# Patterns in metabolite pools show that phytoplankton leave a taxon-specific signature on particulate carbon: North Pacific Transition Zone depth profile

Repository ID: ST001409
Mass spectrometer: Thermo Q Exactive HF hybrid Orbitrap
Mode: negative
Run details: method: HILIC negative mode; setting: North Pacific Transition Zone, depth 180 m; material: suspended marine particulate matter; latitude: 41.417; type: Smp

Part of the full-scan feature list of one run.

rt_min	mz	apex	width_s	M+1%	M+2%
17.66	226.054	1.4e5	9	-	-
17.68	118.926	3.6e5	11	-	-
17.68	120.056	2.9e5	18	-	-
17.68	105.045	2.0e5	19	-	-
17.68	159.067	1.9e5	9	-	-
17.71	61.027	3.9e5	27	-	-
17.71	97.972	1.4e5	39	-	-
17.71	100.925	1.1e5	5	-	-
17.73	60.979	2.1e5	21	-	-
17.73	316.835	1.7e5	9	-	-
17.73	137.891	1.2e5	4	-	-
17.75	135.894	4.0e5	12	-	-
17.75	60.957	3.5e5	80	-	-
17.75	217.854	2.9e5	11	-	-
17.75	316.780	2.5e5	7	-	-
17.75	133.051	2.0e5	9	-	-
17.75	132.899	2.0e5	9	-	-
17.75	234.820	1.8e5	7	-	-
17.75	147.067	1.5e5	9	-	-
17.75	138.019	1.2e5	11	-	-
17.76	294.832	3.7e5	10	32	-
17.76	209.009	3.5e5	11	-	-
17.76	61.036	3.2e5	9	-	-
17.76	179.882	3.1e5	17	-	-
17.76	194.906	2.4e5	20	-	-
17.76	197.885	2.0e5	15	-	-
17.76	276.842	1.9e5	11	-	-
17.76	199.170	1.4e5	22	-	-
17.76	214.859	9.3e4	9	-	-
17.78	165.019	1.7e5	25	-	-
17.78	117.018	1.1e5	7	-	-
17.79	60.974	2.2e5	15	-	-
17.79	236.878	1.3e5	8	-	-
17.82	173.104	3.1e5	20	-	-
17.86	227.561	2.1e5	35	-	-
17.86	61.005	1.8e5	16	-	-
17.86	158.008	1.1e5	11	-	-
17.87	352.824	2.0e5	31	-	-
17.89	145.051	4.3e5	6	-	-
17.89	131.036	3.3e5	7	-	-
